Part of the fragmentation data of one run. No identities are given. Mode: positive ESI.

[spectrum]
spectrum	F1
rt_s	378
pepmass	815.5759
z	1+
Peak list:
1. 71.0746 24
2. 184.0658 8
3. 531.1023 16
4. 631.5587 13
5. 675.5372 100
6. 755.5318 9
7. 758.5729 41
8. 759.6995 4
9. 815.5758 20

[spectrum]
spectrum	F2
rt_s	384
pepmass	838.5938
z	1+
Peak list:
1. 125.0012 10
2. 184.0727 100
3. 185.0781 7
4. 187.0760 7
5. 355.0703 9
6. 359.0646 4
7. 371.0988 9
8. 429.0892 7
9. 448.1152 6
10. 653.5433 8
11. 675.5303 6
12. 698.5227 6
13. 780.4985 6
14. 795.5021 6
15. 795.5787 5
16. 809.4982 4
17. 832.5845 9
18. 838.5963 18

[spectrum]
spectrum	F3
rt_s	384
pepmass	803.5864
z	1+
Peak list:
1. 91.0514 8
2. 93.0726 8
3. 109.1032 16
4. 173.1335 14
5. 184.0741 92
6. 261.2607 17
7. 648.5063 16
8. 663.5365 100
9. 746.5583 13
10. 759.4915 11
11. 772.4828 7
12. 775.5889 15
13. 777.5925 6
14. 790.5223 12
15. 795.5751 5

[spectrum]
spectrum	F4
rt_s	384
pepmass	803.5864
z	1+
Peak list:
1. 184.0721 22
2. 355.0722 16
3. 663.5364 100
4. 763.9055 9
5. 772.4927 9
6. 773.5085 15
7. 774.5809 12
8. 775.5952 50
9. 776.5956 30
10. 794.5499 21

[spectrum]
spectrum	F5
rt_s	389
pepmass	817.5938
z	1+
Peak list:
1. 184.0719 100
2. 185.8079 2
3. 385.2782 3
4. 508.3352 2
5. 676.5469 2
6. 677.5507 26
7. 760.5837 10
8. 761.5644 2

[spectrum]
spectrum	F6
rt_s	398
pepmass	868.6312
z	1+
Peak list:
1. 125.0968 5
2. 184.0652 5
3. 809.5408 3
4. 868.6236 100

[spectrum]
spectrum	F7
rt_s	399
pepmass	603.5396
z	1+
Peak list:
1. 67.0548 33
2. 88.0754 82
3. 111.1119 100
4. 151.1073 77

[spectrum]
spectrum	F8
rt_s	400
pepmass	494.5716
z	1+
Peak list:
1. 69.0712 100

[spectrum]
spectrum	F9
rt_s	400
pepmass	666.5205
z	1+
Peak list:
1. 73.0476 3
2. 79.0546 9
3. 133.0993 2
4. 223.1510 2
5. 283.2060 5
6. 291.2269 3
7. 293.2308 6
8. 311.2397 11
9. 327.2278 3
10. 339.2911 6
11. 340.2961 6
12. 363.2868 3
13. 385.2746 6
14. 498.2766 5
15. 498.3184 5
16. 509.3606 6
17. 552.3233 3
18. 553.3356 3
19. 554.3416 18
20. 610.4026 15
21. 649.5200 4
22. 666.5127 100

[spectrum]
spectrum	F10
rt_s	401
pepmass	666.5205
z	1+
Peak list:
1. 88.0749 7
2. 93.0677 3
3. 100.1115 4
4. 140.0660 2
5. 311.2340 3
6. 339.2845 7
7. 497.2787 5
8. 553.3287 2
9. 609.3967 5
10. 610.4055 7
11. 649.5208 8
12. 666.5157 100

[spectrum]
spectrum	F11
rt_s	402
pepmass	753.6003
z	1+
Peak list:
1. 104.9928 4
2. 120.9677 7
3. 164.0064 9
4. 172.1182 8
5. 184.0738 100
6. 186.2318 1
7. 362.2785 8
8. 364.2591 5
9. 389.3094 2
10. 390.3045 4
11. 393.2949 2
12. 437.3269 2
13. 563.0775 4
14. 589.4767 3
15. 591.5374 4
16. 613.5406 13
17. 711.4871 6
18. 753.6097 20

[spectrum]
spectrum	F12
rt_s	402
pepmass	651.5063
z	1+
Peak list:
1. 69.0696 43
2. 107.0833 100
3. 109.1024 47
4. 131.0569 23
5. 282.2794 49
6. 569.3591 10
7. 570.3667 21
8. 615.4279 15

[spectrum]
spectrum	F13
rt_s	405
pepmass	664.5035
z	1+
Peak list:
1. 89.0568 5
2. 308.2615 4
3. 335.2589 3
4. 383.2497 6
5. 439.2000 7
6. 440.2065 10
7. 495.2639 10
8. 496.2685 71
9. 497.2769 6
10. 498.0061 4
11. 551.3289 27
12. 552.3329 100
13. 552.7881 3
14. 553.3391 15
15. 608.3953 72
16. 609.3953 17
17. 664.5034 94

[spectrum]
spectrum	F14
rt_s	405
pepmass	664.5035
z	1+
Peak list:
1. 133.0807 5
2. 352.2380 3
3. 495.2689 6
4. 496.2673 4
5. 551.3225 9
6. 552.3330 41
7. 572.2452 8
8. 607.3804 7
9. 608.3953 95
10. 609.3817 3
11. 664.4990 100

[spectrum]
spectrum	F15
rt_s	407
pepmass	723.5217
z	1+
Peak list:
1. 104.9910 8
2. 213.1638 28
3. 399.2647 5
4. 641.5111 100
5. 642.5154 10

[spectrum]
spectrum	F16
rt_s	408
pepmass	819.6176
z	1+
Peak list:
1. 67.0554 7
2. 86.0970 12
3. 109.0993 15
4. 149.1306 5
5. 184.0731 29
6. 213.1607 6
7. 257.2231 5
8. 656.5744 2
9. 657.6235 5
10. 677.5352 3
11. 679.3821 6
12. 679.5651 100
13. 679.8159 5
14. 751.5169 9
15. 761.5956 10
16. 762.6101 3
17. 811.6020 4

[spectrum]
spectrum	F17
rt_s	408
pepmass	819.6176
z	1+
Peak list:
1. 184.0723 13
2. 357.0759 3
3. 465.3468 9
4. 656.6260 14
5. 657.6249 10
6. 679.5658 100
7. 760.5394 2
8. 762.5933 5
9. 779.1147 2
10. 810.5900 4

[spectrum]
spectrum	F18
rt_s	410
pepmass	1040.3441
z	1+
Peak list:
1. 208.0343 18
2. 221.0850 20
3. 281.0540 21
4. 324.9852 6
5. 355.0710 100
6. 356.0730 17
7. 371.1068 25
8. 372.1028 23
9. 374.2695 33
10. 429.0845 68
11. 430.0912 16
12. 445.1174 37
13. 503.1066 96
14. 504.1054 11
15. 727.0944 5
16. 790.5295 6
17. 963.2420 13

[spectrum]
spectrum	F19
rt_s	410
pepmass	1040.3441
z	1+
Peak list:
1. 281.0540 16
2. 282.0518 14
3. 355.0669 100
4. 356.0671 13
5. 357.0649 5
6. 371.1027 45
7. 429.0870 65
8. 445.1188 56
9. 503.1012 36
10. 519.1382 22
11. 593.1562 10
12. 631.2746 7
13. 714.0998 12
14. 742.1891 21
15. 963.2458 15
16. 1040.3347 45

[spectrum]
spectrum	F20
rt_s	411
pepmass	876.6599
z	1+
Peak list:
1. 176.1513 10
2. 184.0733 100
3. 185.0756 5
4. 186.1075 7
5. 285.2440 6
6. 446.0736 4
7. 534.9629 3
8. 631.4840 7
9. 662.4858 3
10. 759.5988 7
11. 788.6078 2
12. 817.5622 2
13. 818.6250 4

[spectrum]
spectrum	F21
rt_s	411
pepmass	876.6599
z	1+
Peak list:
1. 184.0722 100
2. 293.2133 24
3. 313.1655 36
4. 576.4290 67
5. 603.3922 16
6. 603.5432 60
7. 610.9915 21
8. 684.0039 9
9. 841.6982 14
10. 858.7305 22

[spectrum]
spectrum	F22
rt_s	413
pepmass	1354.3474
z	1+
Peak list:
1. 73.0461 5
2. 221.0825 11
3. 268.0000 7
4. 281.0496 60
5. 281.0894 4
6. 282.0537 5
7. 341.0196 16
8. 355.0683 100
9. 370.1308 4
10. 371.1027 73
11. 371.2070 9
12. 372.0976 15
13. 415.0345 9
14. 429.0878 79
15. 430.0972 5
16. 445.1208 47
17. 464.1226 10
18. 503.1072 20
19. 504.1070 11
20. 505.0886 5
21. 563.0758 8
22. 577.1302 9
23. 579.1005 6
24. 580.1048 11
25. 653.1085 5
26. 725.1664 10
27. 858.5358 5

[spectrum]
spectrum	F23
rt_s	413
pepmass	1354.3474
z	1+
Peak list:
1. 113.0565 22
2. 203.1266 15
3. 221.0824 30
4. 281.0472 22
5. 355.0702 100
6. 369.1193 10
7. 371.0996 38
8. 371.1551 23
9. 445.1199 34
10. 489.0557 15
11. 504.1086 6
12. 519.1322 14
13. 563.0780 16
14. 577.1300 3
15. 579.1000 28
16. 653.1238 21
17. 692.5331 5
18. 712.1300 6
19. 714.3734 8
20. 727.1357 13
21. 748.4243 12
22. 785.1442 15

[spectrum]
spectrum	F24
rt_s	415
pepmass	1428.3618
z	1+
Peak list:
1. 207.0290 14
2. 221.0849 26
3. 281.0545 32
4. 295.1026 46
5. 341.0136 8
6. 355.0706 60
7. 371.0999 21
8. 372.0951 21
9. 429.0891 100
10. 445.1194 41
11. 503.1086 24
12. 519.1337 8
13. 563.0735 10
14. 579.0920 4
15. 727.1343 18
16. 801.1573 12
17. 870.6190 16
18. 907.6515 11

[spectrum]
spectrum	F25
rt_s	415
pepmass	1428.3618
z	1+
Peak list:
1. 149.0929 26
2. 184.1015 7
3. 281.0514 51
4. 295.1024 20
5. 339.0360 9
6. 355.0711 100
7. 371.1018 25
8. 429.0841 35
9. 445.1150 14
10. 446.1250 5
11. 489.0508 14
12. 503.1092 27
13. 505.0865 17
14. 563.0710 12
15. 653.1189 28
16. 785.1235 16
17. 859.1624 15
18. 871.6304 11
19. 1156.6613 10

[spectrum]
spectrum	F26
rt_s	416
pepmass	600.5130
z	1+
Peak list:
1. 81.0674 7
2. 82.0715 5
3. 136.1200 3
4. 227.0633 4
5. 300.2597 6
6. 326.1887 1
7. 327.2824 8
8. 328.1871 5
9. 341.3012 6
10. 353.2127 3
11. 355.2841 5
12. 415.2525 8
13. 541.9404 2
14. 565.5109 11
15. 600.5072 100

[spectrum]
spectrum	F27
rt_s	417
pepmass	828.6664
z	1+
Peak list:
1. 86.0976 5
2. 93.0675 6
3. 98.0948 7
4. 140.0662 10
5. 184.0731 100
6. 185.0766 4
7. 266.2772 5
8. 273.2193 3
9. 282.2768 3
10. 283.2807 5
11. 369.3323 2
12. 389.3033 4
13. 492.3668 4
14. 547.4655 3
15. 554.5132 3
16. 611.5020 3
17. 617.6022 5
18. 618.6060 3
19. 623.4936 3
20. 628.5963 2
21. 645.4912 15
22. 648.6263 7
23. 649.6272 2
24. 666.6455 13
25. 687.5925 18
26. 769.4744 3
27. 770.4901 4
28. 810.6674 6

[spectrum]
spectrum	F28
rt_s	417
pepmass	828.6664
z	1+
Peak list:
1. 146.9790 22
2. 184.0729 90
3. 285.2355 10
4. 565.4824 10
5. 590.3624 16
6. 629.6077 8
7. 630.6286 3
8. 645.4842 24
9. 646.6152 13
10. 647.6136 8
11. 648.6219 22
12. 666.6412 100
13. 667.6437 11
14. 687.5872 4
15. 753.6100 5
16. 769.4709 20
17. 770.4823 13
18. 793.6774 5
19. 810.6741 83
20. 811.3419 6

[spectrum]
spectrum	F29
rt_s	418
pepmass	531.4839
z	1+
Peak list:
1. 89.0058 4
2. 97.1034 14
3. 115.0201 35
4. 143.0166 100
5. 173.1320 12
6. 329.2148 45
7. 345.2036 6
8. 444.2255 8
9. 515.4150 18

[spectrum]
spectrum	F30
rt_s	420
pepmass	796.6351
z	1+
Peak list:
1. 86.0941 40
2. 95.0861 16
3. 109.0986 6
4. 146.9782 16
5. 164.0067 39
6. 184.0710 100
7. 232.1523 5
8. 250.2515 19
9. 261.2563 4
10. 496.3987 24
11. 497.4040 76
12. 598.5908 4
13. 607.5441 41
14. 613.5146 7
15. 613.5748 4
16. 616.6019 18
17. 617.5938 6
18. 618.4750 8
19. 633.4850 12
20. 634.6121 9
21. 655.5643 34
22. 736.5543 7
23. 737.5435 6
24. 738.4587 4
25. 753.5302 8

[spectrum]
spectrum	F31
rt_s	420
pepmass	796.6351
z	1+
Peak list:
1. 86.0961 8
2. 184.0720 36
3. 184.1726 4
4. 445.3620 6
5. 455.2505 4
6. 479.4170 3
7. 496.4004 57
8. 497.4002 38
9. 498.4160 6
10. 607.5415 19
11. 617.5076 5
12. 617.5985 4
13. 656.5657 10
14. 736.4194 10
15. 753.5373 4
16. 779.6567 4
17. 779.7220 4
18. 796.6329 100

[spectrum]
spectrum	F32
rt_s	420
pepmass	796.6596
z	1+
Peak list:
1. 69.0689 12
2. 112.0812 11
3. 155.0686 5
4. 164.0053 19
5. 184.0733 100
6. 205.1918 5
7. 252.2669 10
8. 259.1672 11
9. 278.2813 11
10. 282.2779 5
11. 307.1329 9
12. 313.2666 7
13. 405.2947 6
14. 496.3989 99
15. 497.4015 67
16. 498.4120 5
17. 541.4471 10
18. 604.6065 7
19. 607.5517 60
20. 613.4844 7
21. 616.6035 42
22. 636.6276 6
23. 655.5650 11
24. 656.5625 15
25. 737.5107 6
26. 737.5555 5
27. 754.5358 5
28. 761.6792 6

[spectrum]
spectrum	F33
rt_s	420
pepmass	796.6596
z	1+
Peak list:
1. 184.0711 49
2. 243.2318 15
3. 278.2805 22
4. 453.3708 5
5. 481.4212 7
6. 495.3708 8
7. 496.4004 67
8. 496.9271 7
9. 497.4014 100
10. 605.5466 4
11. 606.5433 9
12. 607.5554 28
13. 615.3632 11
14. 616.6015 24
15. 617.5938 6
16. 633.5219 7
17. 634.6066 19
18. 655.5569 12
19. 655.5993 7
20. 656.5644 14
21. 737.6012 4

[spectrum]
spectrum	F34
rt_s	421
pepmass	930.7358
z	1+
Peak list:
1. 91.0517 38
2. 225.1587 12
3. 239.1821 34
4. 275.2036 22
5. 283.2040 31
6. 335.2600 45
7. 355.2810 22
8. 570.4598 14
9. 585.4573 18
10. 599.4991 19
11. 600.5052 13
12. 601.5219 37
13. 611.4689 55
14. 617.5016 32
15. 634.5108 28
16. 647.5045 13
17. 648.5181 11
18. 657.4366 9
19. 663.4924 41
20. 813.6582 18
21. 814.5938 24
22. 877.7300 100
23. 895.6765 17
24. 895.7547 25
25. 913.7290 13

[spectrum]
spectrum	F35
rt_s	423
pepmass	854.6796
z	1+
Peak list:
1. 76.0734 48
2. 89.0568 33
3. 184.0720 52
4. 229.1594 11
5. 249.2414 49
6. 535.4301 15
7. 561.4647 15
8. 573.4925 57
9. 574.4992 5
10. 581.4144 10
11. 589.5192 18
12. 591.4799 18
13. 591.5706 22
14. 599.4844 22
15. 606.5440 8
16. 625.5167 13
17. 671.6205 5
18. 672.6204 9
19. 795.4951 29
20. 795.5833 10
21. 837.5502 6
22. 837.6614 10
23. 854.6731 100

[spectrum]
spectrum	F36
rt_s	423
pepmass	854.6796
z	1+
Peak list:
1. 86.0948 34
2. 184.0731 24
3. 185.0729 14
4. 285.2404 6
5. 496.3868 7
6. 519.4391 5
7. 543.4374 9
8. 557.4122 9
9. 559.4437 4
10. 567.4398 11
11. 573.4793 14
12. 574.7165 10
13. 605.5205 9
14. 657.6373 10
15. 692.6387 3
16. 693.6612 5
17. 811.6526 6
18. 819.6509 9
19. 820.7089 4
20. 838.7184 6
21. 854.6744 100

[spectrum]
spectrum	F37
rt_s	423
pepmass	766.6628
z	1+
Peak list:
1. 109.0998 41
2. 184.0742 12
3. 185.1137 15
4. 194.9987 11
5. 262.1525 24
6. 264.2690 29
7. 282.2783 7
8. 294.2286 8
9. 341.0193 9
10. 395.3198 13
11. 467.3725 64
12. 493.3896 100
13. 495.4025 8
14. 522.4222 9
15. 549.0187 5
16. 577.5164 96
17. 578.5221 19
18. 586.5926 10
19. 587.6053 41
20. 588.6108 12
21. 604.5941 14
22. 625.5229 41
23. 626.5301 16
24. 685.4280 4
25. 707.1984 11
26. 707.5010 25
27. 766.6575 36

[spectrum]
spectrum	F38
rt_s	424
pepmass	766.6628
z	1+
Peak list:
1. 97.0998 22
2. 190.1651 5
3. 264.2680 7
4. 467.3766 28
5. 493.3882 40
6. 494.3899 5
7. 577.5108 8
8. 586.5892 28
9. 625.5158 26
10. 692.4974 10
11. 766.6531 100

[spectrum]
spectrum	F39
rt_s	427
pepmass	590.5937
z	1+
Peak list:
1. 107.0875 9
2. 250.2492 14
3. 269.2289 22
4. 590.5864 100

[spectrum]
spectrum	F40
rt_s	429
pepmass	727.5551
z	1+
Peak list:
1. 104.9919 4
2. 175.1080 3
3. 197.0800 16
4. 221.0821 7
5. 255.2144 3
6. 265.1852 6
7. 269.2235 4
8. 329.2374 6
9. 383.3489 7
10. 559.3811 7
11. 645.5448 100
12. 646.5487 25
13. 667.5308 8
14. 710.4294 10
15. 727.5657 5

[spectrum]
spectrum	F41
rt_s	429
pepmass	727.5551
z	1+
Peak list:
1. 104.9928 14
2. 299.2328 5
3. 645.5453 100
4. 645.8663 4
5. 646.5440 23
6. 651.5280 11

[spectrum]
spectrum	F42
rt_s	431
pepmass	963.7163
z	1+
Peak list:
1. 67.0548 5
2. 121.0500 5
3. 281.0496 5
4. 341.2107 2
5. 489.0563 5
6. 503.1015 6
7. 600.5031 3
8. 602.5118 5
9. 645.4901 2
10. 646.4902 4
11. 650.5187 2
12. 661.4788 3
13. 818.6766 7
14. 928.7415 7
15. 946.7498 3
16. 963.7048 100

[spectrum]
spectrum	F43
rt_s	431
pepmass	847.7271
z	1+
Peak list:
1. 81.0679 11
2. 135.0800 6
3. 147.0646 4
4. 178.1656 4
5. 184.0720 100
6. 185.0717 18
7. 304.2723 6
8. 369.1221 10
9. 370.1221 4
10. 395.3522 8
11. 529.4068 5
12. 545.4559 4
13. 547.5271 3
14. 549.8741 2
15. 559.4709 3
16. 563.5119 6
17. 574.2946 7
18. 575.5033 3
19. 576.5082 5
20. 577.4790 4
21. 589.5201 6
22. 667.6368 4
23. 685.4395 5
24. 716.5511 10
25. 788.5864 6
26. 829.6629 6

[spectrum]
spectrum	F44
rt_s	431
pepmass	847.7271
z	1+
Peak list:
1. 86.0962 27
2. 184.0718 61
3. 186.0791 7
4. 533.4523 5
5. 541.9778 16
6. 550.4473 26
7. 551.5049 7
8. 590.4897 10
9. 600.4982 8
10. 684.6448 7
11. 685.6550 28
12. 686.6320 19
13. 830.7015 10
14. 831.6957 7
15. 847.7161 100

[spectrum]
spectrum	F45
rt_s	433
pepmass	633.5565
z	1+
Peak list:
1. 90.0628 61
2. 109.1008 100
3. 124.1182 57
4. 264.2727 56
5. 265.2705 91
6. 337.2740 30
7. 409.0523 22

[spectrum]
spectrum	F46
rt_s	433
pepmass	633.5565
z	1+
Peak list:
1. 133.0850 100
2. 337.2676 37
3. 339.2917 22
4. 382.3260 63
5. 604.5941 80
6. 616.6032 18

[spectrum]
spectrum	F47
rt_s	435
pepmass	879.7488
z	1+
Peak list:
1. 184.0708 100
2. 219.2116 23
3. 267.1915 17
4. 277.2179 19
5. 319.2259 16
6. 534.4175 40
7. 539.3715 16
8. 551.4825 27
9. 575.4923 9
10. 597.4866 18
11. 606.4673 8
12. 607.4839 5
13. 696.5112 9
14. 732.6165 9
15. 756.5561 16
16. 781.5315 19

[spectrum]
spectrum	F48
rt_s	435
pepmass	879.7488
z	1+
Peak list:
1. 135.1189 14
2. 184.0747 34
3. 551.4973 5
4. 587.4700 14
5. 588.4720 7
6. 597.4965 20
7. 771.6414 10
8. 837.6618 9
9. 861.7349 15
10. 878.0890 8
11. 879.7386 100

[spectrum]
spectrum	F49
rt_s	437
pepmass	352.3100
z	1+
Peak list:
1. 71.0855 28
2. 89.0600 100
3. 242.1479 26
4. 334.1803 4

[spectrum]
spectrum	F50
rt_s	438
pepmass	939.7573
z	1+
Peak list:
1. 95.0835 54
2. 117.0676 100
3. 121.0997 66
4. 185.1287 57
5. 221.2235 86
6. 246.1938 89
7. 258.1549 40
8. 354.2588 26
9. 374.2487 62
10. 381.3004 42
11. 401.3416 62
12. 429.2992 28
13. 575.5051 63
14. 592.4926 60
15. 597.4979 46
16. 601.5212 27
17. 603.5272 70
18. 619.4661 34
19. 620.4807 41
20. 626.5200 53
21. 628.5344 66
22. 639.4920 24
23. 644.4664 27
24. 668.5211 88
25. 794.6401 33
26. 855.6552 26
27. 904.7373 76
28. 922.7607 71

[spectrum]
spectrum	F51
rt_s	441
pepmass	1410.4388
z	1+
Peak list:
1. 73.0465 22
2. 207.0322 10
3. 221.0825 25
4. 248.1396 5
5. 281.0505 47
6. 295.0991 8
7. 297.0924 11
8. 338.1408 4
9. 341.0204 7
10. 355.0675 100
11. 356.0737 16
12. 369.1126 24
13. 371.1010 54
14. 411.1312 6
15. 429.0867 90
16. 430.0999 17
17. 503.0992 14
18. 505.0998 14
19. 519.1306 15
20. 577.1265 7

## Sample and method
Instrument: 6560 Q-TOF LC/MS
Preparation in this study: Lipid extraction of zebrafish liver; LC-MS/MS on an Agilent 6560 ion mobility Q-TOF, MS2 acquisition of pooled QC samples.
Study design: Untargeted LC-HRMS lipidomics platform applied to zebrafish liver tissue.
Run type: pooled QC
Project: Lipidomics of zebrafish liver tissues
Repository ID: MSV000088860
